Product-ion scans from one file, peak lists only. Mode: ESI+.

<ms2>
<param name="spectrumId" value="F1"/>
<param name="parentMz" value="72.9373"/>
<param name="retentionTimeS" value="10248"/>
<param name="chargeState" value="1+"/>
<x>42.033 43.018 43.039 44.013 44.050 45.033 55.934 58.060 72.937</x>
<I>14 44 6 19 23 38 61 4 100</I>
</ms2>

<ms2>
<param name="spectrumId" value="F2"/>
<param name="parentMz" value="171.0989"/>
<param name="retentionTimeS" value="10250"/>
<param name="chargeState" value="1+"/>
<x>43.055 79.951 97.934 98.960 100.074 111.053</x>
<I>100 10 45 54 61 77</I>
</ms2>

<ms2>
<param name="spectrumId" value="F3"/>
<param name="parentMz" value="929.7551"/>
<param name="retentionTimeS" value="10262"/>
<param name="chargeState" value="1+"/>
<x>121.049 121.093 158.965 250.224 268.927 305.356 389.046 578.848 599.493 604.542 725.823 760.845 929.755</x>
<I>14 1 8 2 1 1 1 1 4 1 3 9 100</I>
</ms2>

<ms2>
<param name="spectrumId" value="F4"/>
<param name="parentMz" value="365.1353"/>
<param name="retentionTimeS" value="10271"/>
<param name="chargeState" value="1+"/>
<x>64.978 90.976 162.901 240.101 243.099 275.046 275.890 295.269 302.868 307.269 319.259 321.255 347.313 365.134</x>
<I>10 15 12 9 26 3 6 5 9 9 9 24 13 100</I>
</ms2>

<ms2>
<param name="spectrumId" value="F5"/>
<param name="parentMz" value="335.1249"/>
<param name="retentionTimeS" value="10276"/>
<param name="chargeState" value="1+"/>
<x>102.088 130.066 130.109 149.023 169.892 193.078 247.124 289.100 289.131 303.127 307.205 335.123</x>
<I>15 21 1 7 4 3 5 11 8 7 1 100</I>
</ms2>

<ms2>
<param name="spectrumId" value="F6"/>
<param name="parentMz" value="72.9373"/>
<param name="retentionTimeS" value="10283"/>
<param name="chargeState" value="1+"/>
<x>41.026 42.034 43.018 44.050 45.033 55.935 56.037 56.048 70.065 72.937</x>
<I>12 29 10 100 33 27 2 11 7 20</I>
</ms2>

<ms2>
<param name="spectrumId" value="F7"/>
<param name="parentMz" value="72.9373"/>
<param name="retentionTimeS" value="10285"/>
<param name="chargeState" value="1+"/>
<x>41.039 43.017 44.050 45.034 45.051 45.066 46.065 46.081 53.447 55.935 56.050 56.137 69.937 72.938</x>
<I>9 11 46 48 9 1 21 3 2 63 20 4 1 100</I>
</ms2>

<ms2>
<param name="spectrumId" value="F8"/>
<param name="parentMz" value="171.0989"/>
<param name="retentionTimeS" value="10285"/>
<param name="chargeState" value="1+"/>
<x>51.941 51.963 68.933 79.952 86.943 93.068 95.951 98.936 114.939 114.970 137.962</x>
<I>49 5 16 18 40 44 35 100 94 9 36</I>
</ms2>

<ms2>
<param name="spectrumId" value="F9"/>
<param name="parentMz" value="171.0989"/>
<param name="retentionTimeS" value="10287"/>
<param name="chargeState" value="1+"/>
<x>57.070 65.037 67.951 68.935 72.043 79.951 79.987 93.963 94.006 94.972 97.937 126.875 143.082</x>
<I>70 32 13 17 15 89 3 100 4 20 39 24 46</I>
</ms2>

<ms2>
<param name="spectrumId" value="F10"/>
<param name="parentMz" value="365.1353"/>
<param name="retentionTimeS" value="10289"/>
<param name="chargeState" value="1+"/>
<x>64.974 185.042 203.051 273.170 273.204 294.182 304.227 307.266 333.237 333.956 365.137</x>
<I>4 4 18 9 1 4 6 14 11 7 100</I>
</ms2>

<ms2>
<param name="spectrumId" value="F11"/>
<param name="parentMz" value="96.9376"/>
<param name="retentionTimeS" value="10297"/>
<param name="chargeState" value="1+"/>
<x>46.987 55.944 56.049 67.052 68.980 69.043 82.055</x>
<I>65 37 35 55 100 27 27</I>
</ms2>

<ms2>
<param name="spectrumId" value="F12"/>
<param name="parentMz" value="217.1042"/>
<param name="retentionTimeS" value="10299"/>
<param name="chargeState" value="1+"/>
<x>83.049 84.937 89.036 155.069 171.852 202.010 217.104</x>
<I>31 15 6 9 14 16 100</I>
</ms2>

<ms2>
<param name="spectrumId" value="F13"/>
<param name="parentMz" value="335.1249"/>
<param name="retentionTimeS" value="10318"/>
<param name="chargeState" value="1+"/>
<x>64.976 65.002 69.033 91.052 92.055 144.991 197.814 199.070 233.109 258.987 305.026</x>
<I>100 6 41 35 17 59 10 31 11 46 25</I>
</ms2>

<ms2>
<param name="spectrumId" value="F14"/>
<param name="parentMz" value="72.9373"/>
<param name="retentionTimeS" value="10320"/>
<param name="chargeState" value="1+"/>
<x>41.039 42.035 43.018 44.049 44.997 45.034 45.202 45.480 46.065 50.102 55.935 56.049 57.057 58.024 58.347 72.937</x>
<I>13 3 57 81 6 41 4 2 20 3 58 34 18 9 2 100</I>
</ms2>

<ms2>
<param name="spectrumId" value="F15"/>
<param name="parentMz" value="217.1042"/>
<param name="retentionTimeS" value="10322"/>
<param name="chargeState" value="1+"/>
<x>55.934 64.976 80.947 83.088 90.975 96.960 126.914 156.868 199.109 217.101</x>
<I>57 46 88 30 53 71 39 100 42 34</I>
</ms2>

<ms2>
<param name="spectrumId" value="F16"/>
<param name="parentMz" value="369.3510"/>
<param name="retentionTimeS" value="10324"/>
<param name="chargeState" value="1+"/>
<x>57.070 67.053 69.070 74.097 81.071 83.085 93.070 95.085 105.070 107.087 109.102 121.100 123.117 133.101 135.115 147.116 149.134 151.152 161.132 163.148 173.131 175.147 193.191 201.165 204.182 205.192 219.210 229.195 233.224 235.242 243.205 259.243 273.258 287.275 301.216 369.354</x>
<I>15 16 54 12 62 17 11 31 16 14 24 29 14 18 45 50 20 14 72 16 11 8 9 14 10 16 8 17 20 9 19 15 10 11 8 100</I>
</ms2>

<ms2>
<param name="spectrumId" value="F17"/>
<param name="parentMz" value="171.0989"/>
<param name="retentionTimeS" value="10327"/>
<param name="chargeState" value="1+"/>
<x>41.040 46.064 69.984 82.001 93.966 95.942 96.939 96.976 97.063 97.934 112.946</x>
<I>27 53 41 6 14 7 100 5 3 40 26</I>
</ms2>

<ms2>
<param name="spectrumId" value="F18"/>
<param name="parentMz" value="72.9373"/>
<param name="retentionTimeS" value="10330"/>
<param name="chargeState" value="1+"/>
<x>41.038 44.048 45.021 45.034 55.934 55.962 72.937</x>
<I>22 8 5 35 100 3 87</I>
</ms2>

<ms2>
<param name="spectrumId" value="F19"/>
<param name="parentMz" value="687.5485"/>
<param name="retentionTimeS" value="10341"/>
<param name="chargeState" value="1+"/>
<x>343.009 414.875 429.079 430.080 430.136 431.083 472.904 483.900 551.751 580.530 665.322</x>
<I>48 60 70 68 5 35 100 19 39 71 86</I>
</ms2>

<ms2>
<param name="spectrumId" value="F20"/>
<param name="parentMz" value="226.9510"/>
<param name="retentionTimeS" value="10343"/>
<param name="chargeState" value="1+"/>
<x>55.054 90.976 98.093 112.109 120.051 137.008 151.004 167.018 167.818 197.025</x>
<I>19 100 3 7 3 24 14 4 3 16</I>
</ms2>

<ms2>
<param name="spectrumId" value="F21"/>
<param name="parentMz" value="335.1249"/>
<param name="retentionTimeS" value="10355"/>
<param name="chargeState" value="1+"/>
<x>153.089 229.871 289.006 335.121</x>
<I>27 2 4 100</I>
</ms2>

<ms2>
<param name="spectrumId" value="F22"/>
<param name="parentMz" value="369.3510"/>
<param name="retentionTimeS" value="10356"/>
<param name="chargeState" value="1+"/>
<x>55.053 57.070 67.054 69.070 71.085 81.070 85.100 93.069 95.085 105.070 107.085 109.101 111.116 119.085 121.100 123.117 125.011 133.102 135.117 147.115 149.132 151.149 161.132 175.149 187.146 189.161 191.179 201.166 207.208 215.175 216.181 217.194 273.254 287.271 313.291 369.354</x>
<I>26 45 17 30 20 78 27 52 30 16 15 29 53 29 41 39 14 43 51 54 60 47 100 33 20 23 41 16 15 19 15 26 18 23 30 98</I>
</ms2>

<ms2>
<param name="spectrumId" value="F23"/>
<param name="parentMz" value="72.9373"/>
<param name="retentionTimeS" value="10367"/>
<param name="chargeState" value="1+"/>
<x>41.040 42.034 43.018 44.049 45.033 55.934 57.057 58.060 72.937</x>
<I>4 17 25 97 48 71 18 14 100</I>
</ms2>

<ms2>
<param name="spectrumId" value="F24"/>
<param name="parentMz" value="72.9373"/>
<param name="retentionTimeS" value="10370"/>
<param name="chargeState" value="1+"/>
<x>41.037 42.033 43.036 44.049 44.119 44.198 45.034 45.052 45.200 55.934 57.032 58.023 58.061 72.937</x>
<I>10 33 18 89 10 3 36 21 2 63 6 16 20 100</I>
</ms2>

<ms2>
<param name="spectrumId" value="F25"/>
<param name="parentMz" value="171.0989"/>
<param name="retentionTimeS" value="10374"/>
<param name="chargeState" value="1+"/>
<x>52.939 53.946 57.934 87.872 96.936 97.939 130.063 141.067 141.092 144.079</x>
<I>27 22 99 28 96 100 30 78 9 68</I>
</ms2>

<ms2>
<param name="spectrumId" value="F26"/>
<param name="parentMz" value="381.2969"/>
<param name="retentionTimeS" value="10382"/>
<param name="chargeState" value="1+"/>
<x>73.039 162.879 209.079 248.137 262.213 275.092 303.086 364.089 381.298</x>
<I>24 36 12 12 9 17 21 28 100</I>
</ms2>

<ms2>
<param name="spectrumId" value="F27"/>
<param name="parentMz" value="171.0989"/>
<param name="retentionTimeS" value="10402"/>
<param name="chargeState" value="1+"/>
<x>43.019 53.947 57.933 68.933 84.956 91.052 93.969 94.965 96.934 97.938 156.096</x>
<I>100 16 15 25 7 42 12 41 57 46 3</I>
</ms2>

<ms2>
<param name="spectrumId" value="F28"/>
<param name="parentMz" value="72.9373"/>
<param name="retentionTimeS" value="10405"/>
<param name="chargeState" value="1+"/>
<x>41.038 42.034 43.001 44.013 44.049 45.035 45.059 46.066 55.935 56.051 57.059 72.938</x>
<I>21 23 30 11 20 90 3 28 47 4 15 100</I>
</ms2>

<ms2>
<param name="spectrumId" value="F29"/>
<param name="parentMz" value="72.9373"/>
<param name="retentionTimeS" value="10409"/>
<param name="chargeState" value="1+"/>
<x>41.038 42.034 45.034 45.046 45.073 55.934 72.936</x>
<I>14 7 53 31 2 77 100</I>
</ms2>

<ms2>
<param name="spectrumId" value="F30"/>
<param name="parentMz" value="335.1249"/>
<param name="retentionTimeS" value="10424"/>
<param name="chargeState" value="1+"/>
<x>46.066 57.071 87.977 204.910 204.957 228.888 232.879 335.121</x>
<I>20 11 19 42 2 7 23 100</I>
</ms2>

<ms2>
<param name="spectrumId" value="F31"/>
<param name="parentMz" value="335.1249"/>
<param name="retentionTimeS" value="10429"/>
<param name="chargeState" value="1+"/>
<x>64.978 168.970 211.020 214.867 235.089 258.996 289.005 335.128</x>
<I>12 2 13 17 1 28 11 100</I>
</ms2>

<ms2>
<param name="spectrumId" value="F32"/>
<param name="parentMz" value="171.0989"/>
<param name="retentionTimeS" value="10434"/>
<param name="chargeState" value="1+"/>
<x>43.018 43.039 53.947 67.934 70.958 94.970 130.062</x>
<I>100 4 53 42 52 29 56</I>
</ms2>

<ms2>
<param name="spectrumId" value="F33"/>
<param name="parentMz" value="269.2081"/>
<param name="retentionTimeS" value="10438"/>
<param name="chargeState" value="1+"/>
<x>64.979 65.003 69.071 73.039 73.070 110.106 161.131 167.084 167.144 177.088 226.255 253.066</x>
<I>37 3 37 100 4 28 17 63 2 35 44 18</I>
</ms2>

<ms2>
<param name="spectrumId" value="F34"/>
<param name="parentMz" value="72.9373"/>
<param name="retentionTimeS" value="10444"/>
<x>42.035 43.019 43.055 44.014 44.050 44.079 44.253 45.035 53.957 55.056 55.935 57.057 72.937</x>
<I>25 5 14 21 100 3 4 87 2 15 46 11 52</I>
</ms2>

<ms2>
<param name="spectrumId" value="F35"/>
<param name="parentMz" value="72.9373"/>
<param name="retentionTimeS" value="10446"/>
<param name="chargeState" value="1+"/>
<x>44.014 44.050 45.034 45.052 55.935 72.938</x>
<I>19 30 100 17 67 22</I>
</ms2>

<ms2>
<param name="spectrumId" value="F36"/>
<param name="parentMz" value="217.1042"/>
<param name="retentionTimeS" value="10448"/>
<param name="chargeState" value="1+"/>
<x>55.934 59.073 80.947 142.928 156.869 167.864 217.106</x>
<I>8 11 53 23 13 6 100</I>
</ms2>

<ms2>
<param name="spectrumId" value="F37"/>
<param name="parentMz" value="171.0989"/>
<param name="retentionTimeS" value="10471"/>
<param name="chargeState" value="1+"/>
<x>93.965 93.993 94.006 96.939 97.938 97.975 97.990 98.963 99.092 112.073 143.856</x>
<I>82 6 4 30 100 3 3 36 24 18 8</I>
</ms2>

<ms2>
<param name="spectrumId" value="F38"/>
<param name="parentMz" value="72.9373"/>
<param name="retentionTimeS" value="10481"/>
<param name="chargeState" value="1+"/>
<x>41.038 42.034 43.018 44.049 45.034 45.054 55.935 57.056 72.937</x>
<I>12 31 55 54 49 23 100 27 98</I>
</ms2>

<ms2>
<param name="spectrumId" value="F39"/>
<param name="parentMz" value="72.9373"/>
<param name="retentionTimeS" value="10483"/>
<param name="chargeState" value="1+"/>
<x>42.034 43.017 44.050 44.077 44.260 45.033 45.047 45.511 55.935 70.065 72.938</x>
<I>15 3 100 3 3 30 11 5 50 28 59</I>
</ms2>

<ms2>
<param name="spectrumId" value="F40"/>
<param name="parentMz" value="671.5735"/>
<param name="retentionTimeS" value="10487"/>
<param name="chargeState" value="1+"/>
<x>220.942 303.228 318.222 321.896 382.681 443.237 537.222 671.572</x>
<I>2 11 1 1 3 2 1 100</I>
</ms2>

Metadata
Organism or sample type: Homo sapiens
Mass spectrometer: 6545 Q-TOF LC/MS
Study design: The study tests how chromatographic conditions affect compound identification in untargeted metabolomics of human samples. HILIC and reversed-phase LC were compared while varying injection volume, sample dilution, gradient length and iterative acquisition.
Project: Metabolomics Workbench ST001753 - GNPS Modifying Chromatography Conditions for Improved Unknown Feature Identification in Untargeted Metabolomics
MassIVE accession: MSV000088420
